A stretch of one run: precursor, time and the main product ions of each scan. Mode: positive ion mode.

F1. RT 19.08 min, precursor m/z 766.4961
(335.2190, 115)
(347.2196, 518)
(348.2231, 253)
(349.2386, 200)
(365.2320, 267)
(367.2442, 241)
(368.2459, 128)
(379.2459, 195)
(380.2501, 83)
(397.2624, 146)
(713.4613, 193)
(714.4660, 172)
(731.4727, 999)
(732.4708, 774)
(733.4846, 150)
(749.4730, 142)
(750.4792, 93)
(766.4884, 120)

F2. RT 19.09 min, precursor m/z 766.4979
(317.2090, 58)
(331.2202, 70)
(333.2048, 50)
(347.2225, 359)
(348.2230, 123)
(349.2376, 185)
(350.2350, 47)
(365.2314, 245)
(367.2483, 175)
(379.2480, 99)
(397.2650, 76)
(713.4545, 210)
(714.4573, 144)
(731.4667, 999)
(732.4671, 396)
(733.4719, 90)
(749.4795, 76)
(766.5057, 128)

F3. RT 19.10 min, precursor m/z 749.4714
(315.1980, 94)
(317.2099, 115)
(331.2191, 228)
(347.2227, 559)
(348.2308, 125)
(349.2391, 327)
(365.2315, 214)
(367.2450, 185)
(379.2645, 85)
(397.2554, 148)
(713.4629, 200)
(714.4557, 117)
(714.5128, 96)
(730.4495, 87)
(731.4670, 999)
(731.6140, 90)
(732.4739, 416)
(733.4825, 131)

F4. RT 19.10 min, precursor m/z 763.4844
(315.1898, 115)
(317.2063, 89)
(335.2216, 89)
(347.2209, 960)
(348.2201, 213)
(349.2348, 179)
(365.2310, 189)
(367.2479, 255)
(379.2428, 375)
(380.2505, 147)
(397.2588, 178)
(713.4620, 222)
(727.4450, 123)
(731.4670, 999)
(732.4611, 92)
(745.4962, 112)
(746.4836, 100)
(749.4805, 105)

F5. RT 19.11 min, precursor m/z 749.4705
(299.2009, 118)
(315.1973, 237)
(317.2054, 156)
(331.2276, 186)
(335.2263, 94)
(347.2234, 949)
(348.2265, 150)
(349.2394, 442)
(350.2367, 134)
(363.2086, 97)
(365.2306, 423)
(367.2429, 264)
(383.2464, 120)
(713.4527, 342)
(714.4503, 108)
(731.4680, 999)
(732.4704, 477)
(733.4722, 176)

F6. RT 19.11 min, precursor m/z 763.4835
(299.1956, 77)
(315.1962, 94)
(317.2108, 97)
(335.2205, 117)
(347.2191, 743)
(348.2261, 150)
(349.2367, 262)
(365.2292, 193)
(367.2478, 315)
(379.2456, 264)
(380.2438, 100)
(713.4581, 237)
(727.4363, 64)
(731.4678, 999)
(732.4728, 82)
(745.4929, 99)
(746.4808, 88)
(749.4849, 88)

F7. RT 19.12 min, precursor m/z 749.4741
(315.1965, 123)
(331.2271, 209)
(333.2099, 68)
(347.2196, 680)
(348.2303, 114)
(349.2340, 365)
(350.2394, 135)
(365.2308, 321)
(366.2299, 78)
(367.2455, 152)
(379.2424, 68)
(383.2349, 67)
(397.2500, 83)
(713.4655, 272)
(714.4496, 133)
(731.4695, 999)
(732.4687, 559)
(733.4844, 102)

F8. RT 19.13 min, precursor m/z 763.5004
(299.2022, 44)
(315.2014, 68)
(331.2252, 61)
(335.2140, 59)
(347.2218, 430)
(348.2197, 76)
(349.2344, 133)
(365.2292, 150)
(367.2447, 142)
(379.2430, 116)
(397.2633, 64)
(713.4568, 224)
(714.4833, 48)
(731.4699, 999)
(732.4791, 73)
(745.4781, 103)
(745.5597, 74)
(749.4798, 69)

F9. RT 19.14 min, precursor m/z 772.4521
(768.2657, 999)

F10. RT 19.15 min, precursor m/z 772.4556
(269.1859, 874)
(353.2798, 910)
(734.5663, 892)
(770.5273, 999)

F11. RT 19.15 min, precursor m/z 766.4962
(299.1918, 37)
(331.2213, 50)
(347.2212, 295)
(348.2244, 56)
(349.2394, 177)
(350.2415, 44)
(365.2331, 184)
(366.2361, 40)
(367.2505, 118)
(368.2521, 39)
(379.2456, 38)
(383.2362, 42)
(713.4601, 226)
(714.4647, 120)
(731.4696, 999)
(732.4724, 418)
(733.4796, 98)
(749.4795, 74)

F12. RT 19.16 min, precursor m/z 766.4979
(315.1927, 43)
(317.2125, 41)
(331.2277, 78)
(347.2212, 343)
(348.2214, 92)
(349.2372, 204)
(365.2316, 204)
(366.2362, 43)
(367.2423, 150)
(368.2452, 55)
(713.4584, 242)
(714.4644, 129)
(731.4705, 999)
(732.4730, 480)
(733.4714, 70)
(749.4802, 87)
(750.4863, 51)
(766.5087, 80)

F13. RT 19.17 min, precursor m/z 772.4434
(751.3741, 999)

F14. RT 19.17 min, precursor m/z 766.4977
(315.1877, 44)
(331.2197, 49)
(347.2224, 348)
(348.2229, 75)
(349.2344, 194)
(350.2456, 41)
(365.2318, 156)
(367.2449, 133)
(368.2635, 47)
(383.2384, 34)
(713.4584, 246)
(714.4579, 115)
(731.4678, 999)
(732.4725, 396)
(733.4768, 117)
(749.4814, 78)
(750.4812, 39)
(766.5040, 70)

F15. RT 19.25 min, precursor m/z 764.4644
(317.2058, 104)
(331.2170, 106)
(347.2145, 445)
(348.2216, 117)
(349.2372, 288)
(350.2446, 74)
(363.2183, 114)
(365.2385, 135)
(367.2402, 313)
(379.2450, 175)
(397.2602, 100)
(713.4547, 171)
(714.4552, 78)
(729.4565, 485)
(730.4667, 236)
(731.4709, 999)
(732.4705, 258)
(749.5313, 105)

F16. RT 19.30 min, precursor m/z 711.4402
(201.1476, 70)
(255.1920, 74)
(285.1894, 145)
(295.1552, 67)
(299.1943, 171)
(313.1802, 123)
(313.2276, 67)
(317.2140, 211)
(331.1986, 54)
(345.2036, 999)
(346.2097, 401)
(347.2090, 97)
(359.2084, 65)
(363.2814, 59)
(377.2267, 196)
(378.2314, 82)
(417.1957, 64)
(527.4238, 57)

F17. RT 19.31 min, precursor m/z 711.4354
(145.0977, 55)
(173.0990, 44)
(215.1368, 50)
(239.1786, 51)
(285.1844, 70)
(299.1964, 58)
(313.1818, 120)
(317.2144, 208)
(319.1866, 56)
(328.2049, 62)
(331.2152, 47)
(345.2060, 999)
(346.2091, 226)
(347.2119, 51)
(359.2155, 61)
(363.2081, 67)
(377.2265, 256)
(378.2292, 86)

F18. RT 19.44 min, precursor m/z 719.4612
(181.0950, 124)
(302.2137, 128)
(317.2137, 131)
(319.2267, 999)
(320.2285, 421)
(321.2440, 132)
(331.1957, 181)
(335.2169, 155)
(337.2377, 325)
(339.2520, 182)
(345.2112, 107)
(349.2326, 126)
(353.2284, 306)
(363.2122, 993)
(364.2229, 214)
(367.2469, 115)
(381.2267, 324)
(382.2272, 137)

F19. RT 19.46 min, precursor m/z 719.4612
(181.0818, 115)
(301.2142, 101)
(303.2344, 74)
(319.2291, 999)
(320.2268, 223)
(321.2414, 110)
(331.2229, 81)
(335.2196, 89)
(337.2363, 257)
(339.2590, 115)
(346.1985, 70)
(349.2332, 107)
(353.2298, 155)
(363.2151, 837)
(364.2171, 167)
(367.2431, 109)
(381.2242, 323)
(382.2345, 102)

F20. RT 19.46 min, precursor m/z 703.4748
(145.0998, 70)
(221.1302, 75)
(301.2158, 99)
(303.2221, 146)
(315.2006, 72)
(317.2094, 178)
(319.2242, 279)
(321.2414, 238)
(331.1862, 109)
(331.2302, 186)
(335.2203, 140)
(337.2373, 999)
(338.2408, 205)
(339.2528, 83)
(349.2440, 234)
(363.2208, 170)
(364.2067, 85)
(367.2514, 201)

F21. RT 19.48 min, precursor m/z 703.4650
(301.2114, 78)
(303.2322, 147)
(317.2079, 137)
(318.2068, 71)
(319.2261, 244)
(321.2442, 201)
(321.2978, 87)
(322.2511, 76)
(331.2163, 203)
(333.2056, 81)
(335.2280, 139)
(337.2386, 999)
(338.2404, 260)
(349.2321, 251)
(350.2351, 96)
(363.2147, 111)
(367.2464, 153)
(703.4675, 90)

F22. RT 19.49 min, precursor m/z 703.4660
(281.1895, 78)
(303.2295, 213)
(315.1891, 82)
(317.2097, 104)
(318.2261, 83)
(319.2313, 230)
(320.2206, 78)
(321.2358, 261)
(322.2391, 99)
(331.2305, 156)
(335.2190, 98)
(337.2328, 999)
(338.2467, 252)
(339.2483, 195)
(346.2021, 71)
(347.2219, 104)
(349.2453, 151)
(367.2354, 129)

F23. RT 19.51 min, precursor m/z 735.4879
(285.2269, 103)
(303.2241, 160)
(315.1931, 115)
(319.2231, 489)
(321.2416, 264)
(331.2333, 138)
(335.2001, 95)
(339.2515, 999)
(340.2474, 139)
(347.2178, 602)
(348.2192, 135)
(349.2342, 300)
(365.2246, 167)
(367.2408, 178)
(379.2431, 134)
(397.2618, 261)
(398.2559, 96)
(681.4616, 144)

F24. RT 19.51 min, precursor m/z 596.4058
(93.0698, 120)
(135.1169, 481)
(153.1250, 939)
(154.1284, 81)
(229.1528, 124)
(271.1999, 160)
(299.1986, 147)
(317.2134, 175)
(331.2254, 231)
(349.2379, 700)
(350.2347, 135)
(501.3545, 888)
(502.3635, 447)
(503.3555, 116)
(519.3821, 161)
(561.3768, 999)
(562.3821, 344)
(562.4468, 133)

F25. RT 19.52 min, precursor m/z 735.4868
(299.1974, 66)
(303.2219, 100)
(315.1983, 60)
(319.2307, 223)
(321.2423, 224)
(331.2226, 119)
(333.2062, 112)
(339.2513, 999)
(340.2556, 173)
(347.2192, 325)
(349.2423, 207)
(350.2362, 76)
(365.2333, 205)
(367.2465, 233)
(369.2231, 126)
(379.2487, 74)
(397.2574, 199)
(398.2633, 86)

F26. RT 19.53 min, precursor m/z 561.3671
(93.0708, 133)
(107.0835, 226)
(135.1152, 999)
(136.1184, 143)
(147.1169, 147)
(153.1259, 277)
(175.1473, 154)
(197.1329, 112)
(229.1595, 99)
(253.2003, 156)
(271.2077, 203)
(299.1985, 388)
(317.2080, 342)
(331.2257, 226)
(349.2372, 404)
(349.2950, 112)
(350.2416, 129)
(561.3718, 832)

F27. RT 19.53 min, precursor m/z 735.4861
(303.2306, 136)
(315.1925, 74)
(317.2074, 77)
(319.2227, 133)
(321.2373, 196)
(322.2469, 74)
(331.2278, 125)
(333.2057, 98)
(339.2536, 999)
(340.2533, 233)
(347.2215, 432)
(349.2349, 344)
(350.2387, 100)
(365.2414, 122)
(367.2499, 232)
(369.2296, 105)
(379.2443, 86)
(397.2563, 237)

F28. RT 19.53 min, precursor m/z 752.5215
(301.2246, 44)
(303.2330, 60)
(319.2321, 71)
(321.2377, 97)
(333.2080, 71)
(339.2550, 999)
(340.2558, 279)
(347.2193, 195)
(348.2201, 82)
(349.2263, 52)
(351.2487, 99)
(365.2336, 192)
(379.2397, 139)
(383.2464, 66)
(397.2579, 500)
(398.2685, 52)
(717.4867, 161)
(718.4943, 54)

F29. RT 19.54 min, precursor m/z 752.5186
(303.2372, 72)
(319.2253, 68)
(321.2431, 112)
(338.2421, 62)
(339.2508, 999)
(340.2547, 302)
(347.2183, 312)
(348.2169, 91)
(349.2426, 48)
(365.2299, 136)
(367.2420, 68)
(369.2525, 44)
(379.2490, 108)
(397.2577, 342)
(398.2581, 150)
(717.4883, 112)
(717.7177, 44)
(718.4889, 96)

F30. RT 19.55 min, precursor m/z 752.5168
(303.2261, 58)
(319.2287, 48)
(321.2421, 62)
(339.2518, 999)
(340.2539, 285)
(347.2252, 213)
(347.2998, 46)
(348.2229, 86)
(348.3025, 48)
(365.2304, 106)
(366.2333, 66)
(367.2490, 51)
(379.2434, 128)
(397.2599, 357)
(398.2628, 62)
(717.4768, 132)
(718.4910, 52)
(735.4943, 87)

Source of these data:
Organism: Eremophila abietina
Mass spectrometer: micrOTOF-Q II
Preparation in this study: Leaf material extracted (weight normalised), 50% acetonitrile extract, LC-MS/MS on micrOTOF-Q II, used for feature-based molecular networking.
Study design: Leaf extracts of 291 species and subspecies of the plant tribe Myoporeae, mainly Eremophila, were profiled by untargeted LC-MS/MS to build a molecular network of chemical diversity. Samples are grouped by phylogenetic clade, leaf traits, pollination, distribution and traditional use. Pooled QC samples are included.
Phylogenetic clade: h11
Material: leaf extract
Setting: eremean
Dataset: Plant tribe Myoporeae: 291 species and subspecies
